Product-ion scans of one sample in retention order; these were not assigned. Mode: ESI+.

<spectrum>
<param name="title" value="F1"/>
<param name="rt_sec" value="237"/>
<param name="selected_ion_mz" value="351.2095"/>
<mz>93.071 105.067 185.041 205.989 211.099 215.018 218.046 231.171 240.071 287.126 291.238 307.071 311.130 332.220 333.153 333.206 349.200 351.212</mz>
<h>20 17 16 20 16 18 19 16 18 31 23 19 19 16 17 16 66 100</h>
</spectrum>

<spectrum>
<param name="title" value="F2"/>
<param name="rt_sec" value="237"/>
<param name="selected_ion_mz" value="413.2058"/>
<mz>91.040 98.976 124.081 173.080 183.065 211.092 267.118 269.094 275.149 296.067 337.194 353.095 376.246 377.227 379.096 382.109 395.263 411.254</mz>
<h>69 69 69 86 64 71 79 65 66 67 79 66 71 67 66 67 100 71</h>
</spectrum>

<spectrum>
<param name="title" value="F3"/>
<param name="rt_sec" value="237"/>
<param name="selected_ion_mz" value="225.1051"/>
<mz>105.942 109.103 115.130 143.995 161.971 165.071 167.071 168.048 182.987 183.987 193.103 195.060 197.047 202.097 209.045 214.097 215.097 216.084</mz>
<h>84 78 92 79 82 82 81 86 77 79 92 90 85 90 81 100 81 86</h>
</spectrum>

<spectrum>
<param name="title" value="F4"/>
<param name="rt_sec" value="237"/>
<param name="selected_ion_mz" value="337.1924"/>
<mz>133.082 142.094 167.070 185.131 195.097 201.167 209.051 212.101 213.018 216.058 217.071 223.126 225.100 275.160 291.105 327.171 335.180 335.209</mz>
<h>37 51 52 43 42 36 51 39 37 36 39 45 38 45 36 41 100 39</h>
</spectrum>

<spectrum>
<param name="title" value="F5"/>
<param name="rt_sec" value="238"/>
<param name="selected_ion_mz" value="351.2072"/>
<mz>119.085 149.021 149.092 162.067 195.099 201.774 205.104 207.104 224.136 237.073 261.041 275.130 305.090 329.165 331.172 334.229 344.092 349.196</mz>
<h>27 19 19 23 24 29 29 20 25 20 19 19 31 20 21 22 27 100</h>
</spectrum>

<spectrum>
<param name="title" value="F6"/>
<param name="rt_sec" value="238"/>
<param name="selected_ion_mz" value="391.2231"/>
<mz>95.089 97.102 99.048 178.856 192.075 203.128 217.149 227.126 231.126 245.140 262.118 310.109 355.213 356.230 362.173 372.218 373.219 374.217</mz>
<h>30 24 26 25 25 42 39 54 70 56 80 25 41 31 27 27 100 55</h>
</spectrum>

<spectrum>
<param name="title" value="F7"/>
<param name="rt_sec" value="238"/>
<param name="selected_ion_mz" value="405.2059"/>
<mz>95.031 95.087 125.054 152.118 166.090 193.125 200.101 225.279 227.128 249.112 255.164 276.068 293.177 325.155 341.049 387.205 388.207 403.141</mz>
<h>25 28 25 26 26 27 27 26 100 25 28 25 29 25 25 58 42 27</h>
</spectrum>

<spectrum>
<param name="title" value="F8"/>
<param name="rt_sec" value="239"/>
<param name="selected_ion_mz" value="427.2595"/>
<mz>100.084 106.073 189.090 197.123 200.037 288.044 306.144 309.108 310.229 325.184 326.056 337.135 370.121 387.127 418.157 425.149 425.215 425.254</mz>
<h>26 27 33 28 27 34 32 31 28 26 27 27 34 29 28 27 100 43</h>
</spectrum>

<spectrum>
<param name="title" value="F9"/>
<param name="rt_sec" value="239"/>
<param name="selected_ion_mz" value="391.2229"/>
<mz>93.068 125.103 149.026 171.099 191.117 203.129 213.111 227.127 231.121 245.138 250.144 262.119 298.122 355.224 360.138 373.220 374.223 389.192</mz>
<h>20 18 26 26 21 42 46 22 56 44 19 21 19 31 20 100 59 35</h>
</spectrum>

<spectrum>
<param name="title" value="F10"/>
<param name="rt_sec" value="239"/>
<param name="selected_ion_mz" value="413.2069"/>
<mz>108.091 135.082 139.118 155.090 173.132 178.097 189.122 209.126 227.084 245.139 249.169 263.139 337.201 338.668 343.144 374.256 395.241 411.233</mz>
<h>54 53 61 56 55 58 54 53 56 55 57 54 74 61 54 54 100 68</h>
</spectrum>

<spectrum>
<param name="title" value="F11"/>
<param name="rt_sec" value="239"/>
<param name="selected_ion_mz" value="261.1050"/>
<mz>127.067 143.119 181.080 191.070 199.188 207.093 222.109 224.097 229.149 230.117 248.092 254.148</mz>
<h>81 73 75 81 66 85 81 81 39 90 100 90</h>
</spectrum>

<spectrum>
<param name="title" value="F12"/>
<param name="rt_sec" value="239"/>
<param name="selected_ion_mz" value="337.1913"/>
<mz>118.100 143.994 167.070 169.130 178.109 182.062 182.185 195.091 195.147 206.109 207.104 237.078 237.098 291.095 293.194 303.164 321.091 335.245</mz>
<h>100 86 67 81 73 88 73 66 95 84 74 67 77 75 74 99 93 73</h>
</spectrum>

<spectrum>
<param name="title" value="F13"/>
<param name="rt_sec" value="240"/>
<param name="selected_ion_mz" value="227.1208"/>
<mz>83.043 139.027 139.991 141.090 151.106 153.094 163.075 163.115 163.969 181.051 183.054 184.963 185.085 186.974 195.060 195.097 199.106 209.160</mz>
<h>66 96 70 70 74 74 100 65 65 68 78 77 66 62 77 72 82 89</h>
</spectrum>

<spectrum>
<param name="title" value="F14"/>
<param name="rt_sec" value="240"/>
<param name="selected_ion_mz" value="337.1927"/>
<mz>109.062 123.039 183.067 196.007 223.080 223.139 232.068 246.056 259.137 275.074 277.111 292.067 303.178 304.711 319.184 328.180 335.181 337.197</mz>
<h>13 15 14 17 14 13 13 15 19 15 14 17 14 16 15 13 22 100</h>
</spectrum>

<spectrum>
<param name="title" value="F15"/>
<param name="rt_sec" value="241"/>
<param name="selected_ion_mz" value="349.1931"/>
<mz>113.097 151.111 209.097 229.019 235.113 236.127 247.128 247.998 250.065 259.208 269.063 273.097 278.156 294.067 320.207 330.115 347.231 349.198</mz>
<h>25 28 28 24 31 26 26 26 29 24 25 25 28 25 28 29 24 100</h>
</spectrum>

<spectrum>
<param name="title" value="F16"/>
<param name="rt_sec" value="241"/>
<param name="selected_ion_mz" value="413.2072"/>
<mz>83.046 125.094 157.089 161.096 191.140 219.114 227.140 241.145 246.126 252.162 255.056 257.094 265.063 337.193 343.155 411.192 411.244 411.667</mz>
<h>66 69 65 75 63 82 82 63 70 65 66 63 62 66 66 95 100 65</h>
</spectrum>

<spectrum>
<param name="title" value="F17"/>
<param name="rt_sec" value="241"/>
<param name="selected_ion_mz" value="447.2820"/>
<mz>113.059 133.106 165.127 177.088 217.130 251.105 257.107 290.176 322.823 333.159 339.214 363.113 416.096 425.650 427.219 429.242 433.260 434.478</mz>
<h>68 60 54 75 70 72 68 55 62 100 60 64 66 63 60 54 66 84</h>
</spectrum>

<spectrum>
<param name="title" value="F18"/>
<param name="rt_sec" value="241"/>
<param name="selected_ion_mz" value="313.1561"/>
<mz>153.055 157.099 172.857 187.096 210.131 212.200 212.251 239.131 253.105 264.082 278.142 284.105 293.133 293.208 295.192 299.068 303.125 311.143</mz>
<h>9 8 9 8 8 100 10 8 9 9 8 8 8 8 10 8 8 14</h>
</spectrum>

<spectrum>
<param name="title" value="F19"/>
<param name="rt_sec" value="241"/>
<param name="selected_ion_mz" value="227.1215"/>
<mz>109.097 123.114 129.975 132.979 139.999 145.953 147.060 155.115 161.958 166.927 173.126 185.119 186.979 196.076 204.993 208.079 218.122 227.125</mz>
<h>13 15 16 16 15 17 15 14 13 15 15 16 16 15 15 15 15 100</h>
</spectrum>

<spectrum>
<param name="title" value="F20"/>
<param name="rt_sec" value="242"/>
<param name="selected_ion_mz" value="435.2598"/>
<mz>93.072 133.093 149.092 151.037 153.087 159.099 179.072 217.131 245.114 246.093 378.186 381.211 389.195 391.275 393.692 413.142 433.225 433.254</mz>
<h>32 33 35 31 33 33 35 31 34 38 32 31 30 38 31 45 32 100</h>
</spectrum>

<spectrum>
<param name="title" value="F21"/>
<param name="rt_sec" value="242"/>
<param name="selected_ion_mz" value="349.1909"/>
<mz>107.088 123.101 125.096 135.082 151.120 183.000 185.003 190.078 200.023 211.133 239.023 265.115 286.145 287.058 305.212 329.179 333.188 347.236</mz>
<h>86 100 88 99 65 71 75 64 67 70 75 75 67 64 82 70 78 80</h>
</spectrum>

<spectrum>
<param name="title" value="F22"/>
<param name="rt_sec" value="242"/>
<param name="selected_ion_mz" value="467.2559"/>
<mz>93.072 189.059 234.110 239.162 251.122 251.164 261.105 263.067 301.098 353.664 368.274 379.259 395.182 400.242 464.230 465.206 465.262 465.337</mz>
<h>38 31 33 30 65 30 31 33 37 36 30 34 34 30 55 34 100 32</h>
</spectrum>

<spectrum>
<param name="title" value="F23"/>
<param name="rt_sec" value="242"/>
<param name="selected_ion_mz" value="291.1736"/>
<mz>94.078 97.099 117.858 136.121 147.125 181.104 199.134 207.036 216.105 217.141 217.158 226.155 227.128 236.066 239.097 245.140 273.169 274.174</mz>
<h>22 39 20 22 22 21 42 20 23 19 22 22 57 20 26 20 100 36</h>
</spectrum>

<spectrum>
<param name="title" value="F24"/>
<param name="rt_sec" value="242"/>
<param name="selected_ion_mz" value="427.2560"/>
<mz>91.047 109.064 123.121 135.117 143.088 145.068 187.115 209.123 209.163 215.991 218.102 223.082 259.160 306.074 349.198 368.247 388.175 425.250</mz>
<h>52 55 73 65 67 61 61 58 58 59 59 57 69 56 54 60 54 100</h>
</spectrum>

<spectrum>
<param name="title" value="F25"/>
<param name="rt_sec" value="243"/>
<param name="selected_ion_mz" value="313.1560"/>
<mz>101.056 141.121 149.063 212.200 220.146 234.125 239.125 250.153 267.180 268.124 272.085 283.100 291.089 295.263 296.175 298.686 307.165 311.186</mz>
<h>21 24 40 100 23 26 25 24 30 26 33 22 29 22 24 32 23 31</h>
</spectrum>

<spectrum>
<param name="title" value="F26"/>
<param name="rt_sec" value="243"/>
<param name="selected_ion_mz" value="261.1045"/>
<mz>95.085 127.114 137.959 154.088 186.120 191.175 198.052 200.149 206.157 226.047 229.128 230.093 233.079 237.127 243.158 248.111 251.136 254.119</mz>
<h>96 46 81 55 60 55 69 87 62 86 100 63 49 64 49 78 73 91</h>
</spectrum>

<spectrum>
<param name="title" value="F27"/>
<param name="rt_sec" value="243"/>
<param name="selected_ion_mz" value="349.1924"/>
<mz>109.064 129.054 179.072 207.139 209.120 214.047 237.128 251.120 263.138 267.121 303.053 308.164 313.184 316.089 327.099 331.208 347.196 347.226</mz>
<h>68 74 84 74 63 78 63 59 84 81 61 68 66 71 70 65 100 73</h>
</spectrum>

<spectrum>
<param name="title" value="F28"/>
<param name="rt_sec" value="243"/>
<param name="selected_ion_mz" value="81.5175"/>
<mz>79.015</mz>
<h>100</h>
</spectrum>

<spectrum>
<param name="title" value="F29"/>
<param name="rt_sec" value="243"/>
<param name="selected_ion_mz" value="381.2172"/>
<mz>95.087 107.082 125.096 167.066 179.106 192.053 235.098 253.108 277.184 277.283 295.113 295.188 325.141 331.082 365.213 372.222 379.172 379.205</mz>
<h>79 68 64 61 64 80 73 59 59 73 100 66 60 64 74 76 60 89</h>
</spectrum>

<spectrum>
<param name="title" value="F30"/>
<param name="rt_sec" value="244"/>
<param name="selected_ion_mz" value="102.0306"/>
<mz>79.016 83.039 84.945 85.872 88.021 89.023 91.026 93.000 95.067 97.028 100.031</mz>
<h>62 4 8 4 100 11 10 7 3 28 11</h>
</spectrum>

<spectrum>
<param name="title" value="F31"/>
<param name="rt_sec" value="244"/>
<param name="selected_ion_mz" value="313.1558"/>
<mz>83.046 119.086 125.056 125.091 149.056 189.108 212.197 221.113 235.046 241.135 251.066 258.145 272.075 273.087 281.085 282.082 293.173 311.175</mz>
<h>50 52 51 45 46 46 90 56 46 60 49 51 100 55 45 53 50 53</h>
</spectrum>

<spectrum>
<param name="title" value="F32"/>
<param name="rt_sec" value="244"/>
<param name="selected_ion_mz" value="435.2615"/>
<mz>105.071 125.098 177.053 191.100 191.127 196.079 208.131 218.022 267.176 272.098 277.150 279.105 363.177 387.065 399.191 433.118 433.214 433.255</mz>
<h>22 24 21 25 21 21 24 22 22 23 22 21 21 24 21 25 100 30</h>
</spectrum>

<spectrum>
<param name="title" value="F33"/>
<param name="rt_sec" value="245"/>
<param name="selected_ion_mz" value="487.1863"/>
<mz>89.057 107.049 121.064 162.069 178.067 187.077 191.097 219.120 221.151 313.189 325.140 326.147 353.222 407.228 422.179 451.733 485.229 485.261</mz>
<h>18 19 21 19 19 20 19 17 22 19 100 33 19 18 21 23 42 30</h>
</spectrum>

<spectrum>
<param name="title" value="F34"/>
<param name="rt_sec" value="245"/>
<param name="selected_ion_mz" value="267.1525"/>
<mz>126.973 147.079 165.027 170.076 192.070 194.080 196.135 206.095 213.084 221.148 230.923 234.110 245.113 246.112 249.142 257.132 258.103 267.154</mz>
<h>14 19 14 17 13 17 13 27 18 20 20 16 15 18 30 19 13 100</h>
</spectrum>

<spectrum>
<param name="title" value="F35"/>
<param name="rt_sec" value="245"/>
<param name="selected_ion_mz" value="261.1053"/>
<mz>123.080 133.061 141.954 147.125 151.077 169.089 179.109 186.071 188.192 197.115 198.118 208.125 215.122 241.132 243.160 243.918 244.161 249.109</mz>
<h>42 38 21 25 92 30 22 21 27 100 30 25 25 23 40 28 25 32</h>
</spectrum>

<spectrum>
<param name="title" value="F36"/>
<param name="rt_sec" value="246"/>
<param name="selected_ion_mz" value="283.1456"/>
<mz>136.048 151.076 185.149 187.001 193.064 196.068 197.083 221.101 221.193 229.094 231.050 255.148 261.137 263.122 264.110 266.142 267.156 271.156</mz>
<h>71 63 70 52 72 56 64 56 59 68 54 65 67 77 78 60 100 69</h>
</spectrum>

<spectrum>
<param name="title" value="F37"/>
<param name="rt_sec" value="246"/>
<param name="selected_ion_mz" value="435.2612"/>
<mz>97.071 190.064 204.135 219.099 247.102 266.152 291.210 298.190 317.158 318.176 319.057 335.171 373.990 387.136 392.172 408.180 433.154 433.259</mz>
<h>72 83 82 83 78 92 88 80 76 79 79 74 100 80 78 75 87 75</h>
</spectrum>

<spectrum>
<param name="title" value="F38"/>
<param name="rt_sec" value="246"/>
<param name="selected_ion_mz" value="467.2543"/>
<mz>115.076 117.092 121.104 123.076 139.051 147.047 215.073 252.133 256.112 279.125 283.159 315.173 339.180 349.196 367.208 465.153 465.241 465.273</mz>
<h>36 37 34 42 32 30 32 32 30 29 31 31 29 38 30 39 56 100</h>
</spectrum>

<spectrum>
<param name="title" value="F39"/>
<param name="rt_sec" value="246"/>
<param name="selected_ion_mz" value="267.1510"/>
<mz>115.032 125.058 131.064 135.080 137.172 173.051 176.119 177.085 179.039 185.008 188.072 207.101 207.176 226.098 232.050 245.067 259.098 267.153</mz>
<h>41 54 44 41 55 43 52 63 42 52 57 44 41 48 47 54 59 100</h>
</spectrum>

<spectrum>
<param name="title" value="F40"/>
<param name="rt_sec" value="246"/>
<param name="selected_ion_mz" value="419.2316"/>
<mz>131.045 171.091 175.094 177.061 185.014 186.066 191.070 200.110 209.071 228.123 231.104 231.134 245.138 267.156 286.131 401.214 402.227 419.238</mz>
<h>17 17 19 17 22 19 21 19 17 19 24 23 36 18 27 43 22 100</h>
</spectrum>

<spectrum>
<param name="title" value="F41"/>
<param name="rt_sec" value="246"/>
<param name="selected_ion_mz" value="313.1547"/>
<mz>109.049 110.068 130.077 147.127 155.107 163.051 177.109 205.141 209.119 212.202 238.067 241.089 255.151 286.135 291.180 294.234 295.126 311.179</mz>
<h>67 72 68 69 72 67 61 66 81 100 74 66 66 70 72 81 76 64</h>
</spectrum>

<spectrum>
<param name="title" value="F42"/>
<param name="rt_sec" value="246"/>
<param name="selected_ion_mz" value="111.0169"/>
<mz>79.017 82.043 87.006 88.023 91.019 91.119 97.957 97.999 99.009 100.011 100.034 109.016 109.091</mz>
<h>47 14 63 64 56 40 54 60 100 86 71 43 26</h>
</spectrum>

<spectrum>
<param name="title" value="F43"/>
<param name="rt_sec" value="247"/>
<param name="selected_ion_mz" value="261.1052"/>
<mz>123.079 149.033 151.076 151.101 152.081 169.120 197.115 198.114 203.117 206.995 215.125 217.021 219.052 239.115 239.966 240.110 243.158 254.319</mz>
<h>25 20 74 19 29 21 100 21 23 19 33 23 20 24 27 23 51 38</h>
</spectrum>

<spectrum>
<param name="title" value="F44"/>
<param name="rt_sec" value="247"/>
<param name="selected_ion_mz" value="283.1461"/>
<mz>93.066 96.052 97.065 113.032 137.128 159.049 161.063 162.057 163.070 187.129 192.023 238.067 240.101 242.277 261.124 262.132 273.071 273.097</mz>
<h>62 82 65 61 65 59 71 71 94 76 100 58 66 78 73 82 62 68</h>
</spectrum>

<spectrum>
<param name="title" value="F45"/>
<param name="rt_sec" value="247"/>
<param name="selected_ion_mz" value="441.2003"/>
<mz>153.091 161.068 175.084 197.078 211.094 231.122 242.135 245.131 253.104 267.122 271.114 299.701 370.889 399.112 410.128 413.243 424.120 439.228</mz>
<h>32 39 34 35 84 75 52 45 39 100 33 32 33 34 36 33 33 39</h>
</spectrum>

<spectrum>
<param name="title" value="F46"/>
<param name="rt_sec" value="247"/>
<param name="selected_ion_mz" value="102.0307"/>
<mz>79.017 84.952 84.965 88.023 90.015 91.091 92.049 97.028 99.113 100.041</mz>
<h>100 9 8 46 5 3 9 27 10 13</h>
</spectrum>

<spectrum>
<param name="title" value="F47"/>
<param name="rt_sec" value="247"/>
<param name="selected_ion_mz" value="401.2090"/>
<mz>141.090 149.053 157.142 166.098 213.109 221.116 227.125 228.133 229.103 234.107 252.077 263.070 327.186 337.076 339.148 371.090 377.130 399.685</mz>
<h>69 58 61 62 81 69 100 77 67 78 80 63 77 79 64 59 60 60</h>
</spectrum>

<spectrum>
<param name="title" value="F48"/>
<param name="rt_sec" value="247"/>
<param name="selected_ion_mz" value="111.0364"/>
<mz>79.019 83.048 83.998 88.001 88.023 91.025 96.009 97.012 98.005 99.014 100.011 100.025 101.008 106.011</mz>
<h>54 34 44 44 100 26 37 38 38 46 42 36 30 40</h>
</spectrum>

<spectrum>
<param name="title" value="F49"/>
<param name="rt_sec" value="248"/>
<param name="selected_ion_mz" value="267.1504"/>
<mz>116.003 121.064 133.066 149.058 168.073 171.103 181.099 185.038 187.077 207.093 207.116 216.049 225.087 236.103 245.064 247.121 249.146 254.097</mz>
<h>66 46 51 45 51 40 66 47 56 100 43 87 45 53 39 48 61 56</h>
</spectrum>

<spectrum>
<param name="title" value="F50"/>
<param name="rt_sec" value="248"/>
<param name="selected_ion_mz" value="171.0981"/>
<mz>81.070 81.899 83.050 85.062 93.075 94.069 97.098 99.043 101.023 107.084 111.042 112.048 115.039 125.095 135.079 153.089 168.151 171.101</mz>
<h>8 7 9 14 8 8 14 39 22 25 25 13 10 19 11 13 7 100</h>
</spectrum>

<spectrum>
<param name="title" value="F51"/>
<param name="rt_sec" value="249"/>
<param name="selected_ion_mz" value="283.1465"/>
<mz>85.063 141.090 149.087 150.075 167.092 207.104 223.091 225.216 231.093 243.056 245.123 247.159 250.096 251.120 259.894 264.160 267.095 281.141</mz>
<h>92 72 65 82 100 63 65 78 83 68 83 63 82 96 81 64 64 61</h>
</spectrum>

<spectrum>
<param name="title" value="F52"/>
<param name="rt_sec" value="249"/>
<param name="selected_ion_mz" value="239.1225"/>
<mz>85.099 105.032 106.039 117.090 120.033 142.042 161.096 163.075 163.102 164.081 167.071 172.055 179.178 193.056 208.088 211.116 227.051 235.904</mz>
<h>13 54 24 22 14 12 19 100 15 12 12 17 12 16 13 17 14 15</h>
</spectrum>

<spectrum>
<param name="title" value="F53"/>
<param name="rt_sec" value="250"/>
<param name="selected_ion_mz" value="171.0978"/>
<mz>79.054 83.046 85.063 91.051 93.071 99.044 101.023 105.071 109.064 111.044 115.042 125.097 137.051 141.048 150.018 153.084 168.068 171.101</mz>
<h>11 25 12 14 15 33 24 12 12 19 12 24 13 12 10 12 11 100</h>
</spectrum>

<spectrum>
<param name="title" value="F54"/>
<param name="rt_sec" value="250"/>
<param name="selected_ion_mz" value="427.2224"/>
<mz>108.066 125.094 155.063 164.075 167.105 211.094 212.086 217.089 217.144 239.117 240.135 245.139 267.123 298.119 299.164 381.102 425.145 425.245</mz>
<h>44 44 45 43 57 72 45 46 71 72 48 43 100 58 45 55 47 73</h>
</spectrum>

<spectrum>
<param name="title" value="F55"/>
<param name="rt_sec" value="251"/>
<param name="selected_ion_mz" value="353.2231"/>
<mz>139.032 141.057 169.029 191.144 209.137 210.117 274.220 286.755 314.178 318.258 332.111 335.190 336.204 346.125 346.681 349.376 351.215 351.302</mz>
<h>37 30 28 24 26 24 24 29 31 27 25 33 30 26 29 26 100 28</h>
</spectrum>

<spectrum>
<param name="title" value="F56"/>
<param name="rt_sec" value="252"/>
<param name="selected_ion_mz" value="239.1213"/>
<mz>105.030 112.090 115.081 151.140 163.076 189.078 193.088 198.046 205.929 207.090 221.107 222.183 223.207 227.057 228.101 230.087 230.123 239.125</mz>
<h>10 9 10 11 11 10 19 10 9 12 10 10 9 10 13 13 10 100</h>
</spectrum>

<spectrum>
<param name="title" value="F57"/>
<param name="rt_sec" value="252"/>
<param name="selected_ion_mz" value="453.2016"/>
<mz>132.083 150.097 182.123 183.105 239.128 269.122 295.147 303.198 315.141 337.196 364.153 365.114 405.744 419.199 426.176 439.133 451.268 453.208</mz>
<h>9 9 11 10 10 11 11 10 10 11 12 10 10 10 10 21 76 100</h>
</spectrum>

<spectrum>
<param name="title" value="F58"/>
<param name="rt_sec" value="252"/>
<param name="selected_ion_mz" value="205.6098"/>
<mz>104.025 136.065 145.071 148.085 151.042 158.086 166.093 169.076 173.080 175.060 176.093 179.005 185.098 194.107 195.027 195.109 196.104 203.113</mz>
<h>19 43 26 24 21 23 23 28 29 24 29 21 40 100 21 38 26 24</h>
</spectrum>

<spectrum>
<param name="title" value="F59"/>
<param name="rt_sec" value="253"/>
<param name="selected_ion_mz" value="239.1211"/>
<mz>105.034 109.097 123.114 152.118 159.066 163.074 164.042 181.161 184.081 196.997 208.102 209.071 215.073 217.110 218.081 221.146 222.070 239.125</mz>
<h>9 8 9 11 9 10 8 9 12 9 9 9 10 10 9 9 9 100</h>
</spectrum>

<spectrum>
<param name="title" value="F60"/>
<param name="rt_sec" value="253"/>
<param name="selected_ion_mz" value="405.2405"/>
<mz>97.098 107.085 125.094 171.099 172.107 189.113 191.095 217.143 227.128 245.137 246.145 305.139 369.227 386.276 387.238 388.244 389.233 391.098</mz>
<h>17 9 22 32 12 20 10 45 33 59 14 12 19 10 100 44 9 10</h>
</spectrum>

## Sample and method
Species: Homo sapiens
Mass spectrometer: maXis
Time: 4 months after first collection (Time2)
Method: maXis Impact, ESI positive
Material: hand skin swab
Extract: ethanol-water (1:1)
Data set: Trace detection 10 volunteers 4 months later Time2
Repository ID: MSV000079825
